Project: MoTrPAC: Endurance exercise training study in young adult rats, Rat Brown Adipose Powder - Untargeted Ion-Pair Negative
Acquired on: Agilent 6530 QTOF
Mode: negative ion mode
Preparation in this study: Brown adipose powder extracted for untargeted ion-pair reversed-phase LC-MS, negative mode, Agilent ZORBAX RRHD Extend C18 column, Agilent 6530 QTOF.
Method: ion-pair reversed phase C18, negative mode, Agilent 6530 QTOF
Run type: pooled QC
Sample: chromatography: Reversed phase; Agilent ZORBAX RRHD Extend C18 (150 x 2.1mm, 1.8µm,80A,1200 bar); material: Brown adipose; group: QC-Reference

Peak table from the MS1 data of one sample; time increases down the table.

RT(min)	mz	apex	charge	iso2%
14.33	906.002	2.1e3	-	-
14.35	985.995	5.4e3	-	-
14.35	1076.009	4.2e3	-	-
14.35	1034.002	4.1e3	-	-
14.35	1084.008	3.8e3	1	-
14.35	966.001	3.3e3	-	-
14.35	911.993	2.2e3	-	-
14.37	744.928	4.2e3	-	-
14.37	1144.014	4.1e3	-	-
14.37	1182.013	4.0e3	-	-
14.37	1074.008	3.9e3	-	-
14.37	1098.004	3.8e3	-	-
14.37	1064.994	3.7e3	-	-
14.37	1190.017	3.6e3	-	-
14.37	1174.009	3.6e3	-	-
14.37	1040.003	3.4e3	-	-
14.37	1128.011	3.4e3	-	-
14.37	1104.997	3.4e3	-	-
14.37	1056.009	3.3e3	-	-
14.37	994.002	3.3e3	1	92
14.37	1010.000	3.1e3	-	-
14.37	987.999	2.9e3	-	-
14.37	573.291	2.8e3	-	-
14.37	946.988	2.8e3	-	-
14.37	992.992	2.7e3	-	-
14.37	585.326	2.5e3	-	-
14.37	919.991	2.4e3	-	-
14.37	966.991	2.4e3	-	-
14.37	931.990	2.3e3	-	-
14.37	873.984	2.1e3	-	-
14.37	914.985	2.1e3	-	-
14.38	557.299	7.1e3	1	-
14.38	1061.992	4.4e3	-	-
14.38	690.009	4.3e3	-	-
14.38	1124.006	4.0e3	-	-
14.38	1122.008	3.9e3	-	-
14.38	1106.010	3.8e3	-	-
14.38	1168.012	3.8e3	-	-
14.38	963.992	3.7e3	-	-
14.38	307.145	3.7e3	-	-
14.38	1080.992	3.6e3	-	-
14.38	554.320	3.5e3	1	-
14.38	1064.004	3.5e3	-	-
14.38	1178.011	3.4e3	-	-
14.38	1078.005	3.3e3	-	-
14.38	100.931	3.1e3	-	-
14.38	1048.997	3.1e3	-	-
14.38	1024.000	3.1e3	-	-
14.38	1018.003	3.0e3	-	-
14.38	961.998	2.9e3	-	-
14.38	990.994	2.9e3	-	-
14.38	945.996	2.8e3	-	-
14.38	933.995	2.6e3	1	89
14.38	968.990	2.6e3	-	-
14.38	131.940	2.4e3	-	-
14.38	893.987	2.1e3	-	-
14.40	567.295	8.1e3	1	-
14.40	435.086	6.0e3	-	-
14.40	1054.008	3.8e3	-	-
14.40	1060.003	3.7e3	-	-
14.40	1138.007	3.7e3	-	-
14.40	1094.010	3.7e3	-	-
14.40	1110.010	3.6e3	-	-
14.40	1012.001	3.6e3	-	-
14.40	1112.012	3.5e3	-	-
14.40	1172.012	3.3e3	-	-
14.40	959.997	2.9e3	-	-
14.40	972.001	2.8e3	1	-
14.40	1014.995	2.7e3	-	-
14.40	986.996	2.6e3	-	-
14.40	915.995	2.3e3	-	-
14.40	950.997	2.3e3	-	-
14.40	860.983	2.0e3	1	-
14.42	309.142	7.2e3	1	-
14.42	440.142	5.1e3	-	-
14.42	1164.013	4.0e3	-	-
14.42	1148.010	4.0e3	-	-
14.42	1170.013	3.8e3	-	-
14.42	1184.011	3.7e3	-	-
14.42	1028.002	3.6e3	-	-
14.42	1016.004	3.4e3	-	-
14.42	1026.000	3.3e3	-	-
14.42	1032.005	3.1e3	-	-
14.42	968.000	2.7e3	-	-
14.42	901.994	2.5e3	-	-
14.42	925.996	2.4e3	-	-
14.42	899.983	2.3e3	-	-
14.42	941.996	2.2e3	-	-
14.43	1042.000	4.0e3	-	-
14.43	1140.006	3.9e3	-	-
14.43	1116.006	3.8e3	-	-
14.43	1136.012	3.7e3	-	-
14.43	1198.011	3.7e3	-	-
14.43	1104.008	3.7e3	-	-
14.43	1046.002	3.5e3	1	-
14.43	1096.006	3.5e3	-	-
14.43	1158.010	3.4e3	-	-
14.43	1192.015	3.4e3	-	-
14.43	951.994	3.3e3	-	-
14.43	943.996	2.8e3	-	-
14.43	705.261	2.2e3	-	-
14.43	790.233	2.1e3	-	-
14.45	444.389	6.6e3	-	-
14.45	379.142	6.3e3	-	-
14.45	447.364	4.0e3	-	-
14.45	1194.014	3.5e3	-	-
14.45	685.494	3.2e3	-	-
14.45	977.983	3.2e3	1	-
14.45	648.314	2.7e3	-	-
14.47	872.195	9.4e3	1	24
14.47	617.273	8.9e3	1	-
14.47	702.247	8.1e3	1	20
14.47	957.170	7.7e3	1	21
14.47	595.292	7.7e3	1	-
14.47	1042.143	6.6e3	1	24
14.47	1127.117	4.8e3	1	31
14.47	1030.003	3.6e3	-	-
14.47	1008.002	3.4e3	-	-
14.47	1006.000	3.3e3	-	-
14.47	1146.011	3.3e3	-	-
14.47	796.494	2.5e3	-	-
14.47	360.137	2.1e3	-	-
14.47	1022.380	2.0e3	-	-
14.48	1146.887	5.8e3	1	-
14.48	1186.010	3.9e3	-	-
14.48	1156.012	3.4e3	-	-
14.48	1014.000	3.3e3	-	-
14.48	949.994	2.6e3	-	-
14.48	948.000	2.5e3	-	-
14.48	573.297	2.1e3	-	-
14.50	1061.914	7.0e3	-	-
14.50	794.925	5.4e3	-	-
14.50	472.322	4.6e3	-	-
14.50	1066.004	3.7e3	-	-
14.50	1102.007	3.6e3	-	-
14.50	1126.002	3.6e3	-	-
14.50	955.995	3.2e3	-	-
14.50	352.231	3.0e3	-	-
14.50	497.294	2.5e3	-	-
14.50	1045.007	2.4e3	-	-
14.50	944.992	2.1e3	-	-
14.52	389.294	8.1e3	1	-
14.52	1055.998	3.6e3	-	-
14.52	494.313	3.6e3	-	-
14.52	969.998	3.0e3	-	-
14.52	937.994	2.5e3	-	-
14.52	586.312	2.4e3	-	-
14.53	291.186	4.4e3	-	-
14.53	1122.974	4.0e3	-	-
14.53	1002.000	3.7e3	-	-
14.53	987.994	2.9e3	-	-
14.53	395.133	2.1e3	-	-
14.53	1062.995	2.0e3	-	-
14.55	1081.682	7.9e3	-	-
14.55	1152.003	3.0e3	-	-
14.55	1003.993	2.7e3	-	-
14.57	489.348	5.2e3	1	-
14.57	917.988	2.2e3	-	-
14.58	283.229	5.8e3	-	-
14.58	906.985	4.1e3	1	-
14.58	603.296	2.5e3	-	-
14.58	395.140	2.4e3	-	-
14.58	611.360	2.2e3	-	-
14.60	1075.948	6.7e3	-	-
14.60	1160.914	6.2e3	-	-
14.60	552.338	2.2e3	-	-
14.60	945.990	2.1e3	-	-
14.62	280.148	5.2e3	1	-
14.62	809.573	5.1e3	-	-
14.62	283.252	4.8e3	-	-
14.62	527.310	3.8e3	-	-
14.62	374.151	2.9e3	-	-
14.62	321.163	2.1e3	-	-
14.63	319.217	9.3e3	-	-
14.63	279.154	8.5e3	-	-
14.63	323.159	7.7e3	-	-
14.63	986.207	4.5e3	1	-
14.63	614.359	4.0e3	-	-
14.63	227.194	3.7e3	-	-
14.63	1071.181	3.7e3	1	-
14.63	293.169	2.9e3	-	-
14.63	745.447	2.8e3	-	-
14.63	607.360	2.7e3	-	-
14.63	755.505	2.2e3	-	-
14.65	824.530	8.3e3	1	-
14.65	496.294	6.2e3	-	-
14.65	991.996	3.7e3	-	-
14.65	631.289	2.6e3	-	-
14.65	609.314	2.3e3	-	-
14.65	214.173	2.2e3	-	-
14.67	557.410	9.1e3	-	-
14.67	1070.008	2.2e3	-	-
14.68	808.570	9.3e3	-	-
14.68	1070.178	9.0e3	-	-
14.68	494.279	5.1e3	-	-
14.68	752.472	4.0e3	1	-
14.68	1149.400	3.8e3	1	-
14.68	478.132	2.6e3	-	-
14.70	1155.154	6.2e3	1	-
14.70	1064.428	4.9e3	1	-
14.70	734.394	3.0e3	-	-
14.70	551.305	2.5e3	-	-
14.70	981.455	2.4e3	-	-
14.70	823.010	2.2e3	-	-
14.70	600.314	2.0e3	-	-
14.72	299.149	3.1e3	-	-
14.72	570.320	2.3e3	-	-
14.72	1132.025	2.2e3	-	-
14.72	468.276	2.2e3	-	-
14.73	283.257	3.4e3	-	-
14.73	565.320	2.7e3	-	-
14.73	299.250	2.2e3	-	-
14.73	1128.022	2.1e3	-	-
14.73	497.303	2.0e3	-	-
14.75	1062.011	2.0e3	-	-
14.77	568.344	3.6e3	-	-
14.77	1152.029	2.0e3	-	-
14.78	1122.990	2.3e3	-	-
14.80	911.764	8.0e3	-	-
14.80	996.736	7.1e3	-	-
14.80	1081.717	5.0e3	-	-
14.80	1166.695	4.5e3	-	-
14.80	522.305	4.4e3	-	-
14.80	894.946	3.7e3	-	-
14.80	1038.017	2.9e3	-	-
14.80	467.106	2.8e3	-	-
14.80	497.314	2.7e3	1	-
14.80	953.039	2.6e3	-	-
14.80	1123.008	2.3e3	-	-
14.80	1084.229	2.1e3	-	-
14.82	557.428	8.2e3	-	-
14.82	489.365	3.8e3	1	-
14.82	654.305	3.5e3	-	-
14.82	914.275	2.7e3	-	-
14.82	573.319	2.6e3	-	-
14.82	1006.009	2.3e3	1	-
14.83	1089.986	5.3e3	-	-
14.83	829.295	4.7e3	1	-
14.83	1174.962	4.2e3	-	-
14.83	531.273	3.8e3	-	-
14.83	999.254	2.4e3	-	-
14.83	744.320	2.2e3	-	-
14.83	568.315	2.1e3	-	-
14.83	214.182	2.0e3	-	-
14.85	328.193	9.3e3	-	-
14.85	920.027	9.0e3	1	17
14.85	520.269	4.0e3	-	-
14.85	570.332	2.8e3	1	-
14.85	471.216	2.8e3	-	-
14.85	249.186	2.8e3	-	-
14.85	582.119	2.7e3	-	-
14.85	495.299	2.2e3	-	-
14.87	552.334	8.2e3	1	-
14.87	690.298	7.6e3	-	-
14.87	225.186	7.1e3	1	-
14.87	603.350	7.0e3	-	-
14.87	557.384	5.6e3	1	-
14.87	670.234	5.6e3	-	-
14.87	826.469	4.4e3	1	-
14.87	659.343	3.2e3	-	-
14.87	307.194	3.1e3	-	-
14.87	637.361	2.9e3	-	-
14.87	755.212	2.9e3	-	-
14.87	848.451	2.9e3	-	-
14.87	640.283	2.8e3	-	-
14.87	840.189	2.6e3	-	-
14.87	818.502	2.4e3	1	-
14.87	653.373	2.4e3	-	-
14.87	933.431	2.3e3	-	-
14.87	669.297	2.2e3	-	-
14.87	810.239	2.0e3	-	-
14.88	653.301	8.6e3	-	-
14.88	407.188	8.3e3	1	-
14.88	507.273	8.2e3	-	-
14.88	666.097	5.5e3	-	-
14.88	378.158	4.2e3	-	-
14.88	497.140	2.7e3	-	-
14.88	335.191	2.7e3	-	-
14.90	476.279	8.1e3	-	-
14.90	751.276	7.7e3	-	-
14.90	1005.006	6.8e3	-	-
14.90	836.253	6.3e3	-	-
14.90	929.495	5.3e3	1	-
14.90	921.231	5.2e3	-	-
14.90	561.358	3.8e3	-	-
14.90	1014.471	3.7e3	1	-
14.90	836.052	3.3e3	1	-
14.90	402.262	2.5e3	-	-
14.90	415.354	2.3e3	-	-
14.90	1099.451	2.1e3	-	-
14.91	467.312	3.3e3	-	-
14.91	852.585	3.0e3	1	-
14.91	592.393	2.1e3	-	-
14.93	609.364	8.5e3	1	12
14.93	297.244	8.1e3	-	-
14.93	928.290	7.7e3	1	25
14.93	581.121	7.2e3	-	-
14.93	1013.267	5.6e3	1	23
14.93	572.318	5.4e3	-	-
14.93	1098.246	4.9e3	1	28
14.93	367.217	4.1e3	-	-
14.93	435.212	3.5e3	-	-
14.93	1183.221	3.4e3	1	-
14.93	667.096	2.5e3	-	-
14.93	780.528	2.1e3	-	-
14.93	594.301	2.0e3	-	-
14.95	714.299	5.9e3	1	-
14.95	892.516	4.8e3	1	-
14.95	944.942	3.3e3	-	-
14.95	609.256	2.9e3	-	-
14.95	811.515	2.9e3	-	-
14.95	884.252	2.8e3	-	-
14.95	799.276	2.5e3	-	-
14.95	977.495	2.2e3	-	-
14.95	388.181	2.1e3	-	-
14.96	279.233	5.6e3	1	-
14.96	1038.471	4.7e3	1	-
14.96	1123.448	4.3e3	1	-
14.96	411.243	3.1e3	-	-
14.96	482.349	2.2e3	-	-
14.96	825.236	2.2e3	-	-
14.96	740.255	2.0e3	-	-
14.98	1148.653	9.4e3	1	-
14.98	585.255	9.2e3	-	-
14.98	1030.209	8.3e3	1	-
14.98	1115.186	6.6e3	1	-
14.98	684.350	5.3e3	1	-
14.98	670.233	4.8e3	-	-
14.98	526.296	3.6e3	-	-
14.98	854.500	3.6e3	1	-
14.98	755.211	3.3e3	-	-
15.00	687.325	7.3e3	1	-
15.00	571.293	7.3e3	-	-
15.00	275.201	6.1e3	1	-
15.00	399.251	3.8e3	-	-
15.00	528.304	2.4e3	-	-
15.00	455.269	2.2e3	-	-
15.01	655.421	9.2e3	1	-
15.01	540.331	6.8e3	1	-
15.01	213.186	3.5e3	-	-
15.01	1019.609	3.4e3	-	-
15.01	481.236	2.8e3	-	-
15.01	731.211	2.0e3	-	-
15.01	628.285	2.0e3	-	-
15.03	844.516	8.2e3	1	-
15.03	457.236	7.4e3	1	-
15.03	561.255	6.1e3	1	-
15.03	995.610	5.0e3	-	-
15.03	646.232	3.1e3	-	-
15.03	929.493	3.1e3	-	-
15.03	564.333	2.9e3	-	-
15.05	660.349	8.9e3	1	12
15.05	830.501	4.7e3	1	-
15.05	520.232	4.4e3	1	-
15.05	504.310	3.8e3	-	-
15.05	353.217	3.2e3	-	-
15.05	1080.587	2.3e3	-	-
15.05	915.477	2.3e3	1	-
15.05	816.485	2.0e3	-	-
15.05	745.325	2.0e3	-	-
15.06	1176.161	6.7e3	1	15
15.06	349.206	5.5e3	-	-
15.06	943.509	4.0e3	1	-
15.06	447.215	2.7e3	-	-
15.06	519.366	2.4e3	-	-
15.06	1047.485	2.0e3	-	-
15.08	671.352	3.8e3	1	-
15.08	518.215	2.8e3	-	-
15.08	608.351	2.6e3	-	-
15.08	497.244	2.4e3	-	-
15.08	1028.487	2.4e3	-	-
15.08	526.457	2.1e3	-	-
15.08	336.179	2.1e3	-	-
15.10	496.232	8.7e3	-	-
15.10	597.305	7.0e3	1	-
15.10	483.272	2.9e3	-	-
15.10	975.497	2.8e3	1	-
15.10	711.383	2.0e3	-	-
15.11	526.295	3.6e3	1	-
15.11	484.278	2.4e3	-	-
15.11	716.313	2.1e3	-	-
15.13	452.279	6.7e3	-	-
15.13	271.228	5.2e3	-	-
15.13	569.321	3.6e3	-	-
15.13	628.361	3.4e3	-	-
15.13	1076.652	3.3e3	1	-
15.13	570.329	2.9e3	-	-
15.13	1161.631	2.8e3	1	-
15.13	495.306	2.4e3	-	-
15.13	421.205	2.3e3	-	-
15.13	356.206	2.1e3	-	-
15.13	508.224	2.1e3	-	-
15.13	342.201	2.1e3	-	-
15.13	1089.464	2.0e3	-	-
15.15	1067.185	8.7e3	1	12
15.15	1052.651	8.2e3	1	18
15.15	1152.163	7.1e3	1	-
15.15	573.423	6.3e3	1	-
15.15	834.532	5.8e3	1	22
15.15	639.324	5.7e3	-	-
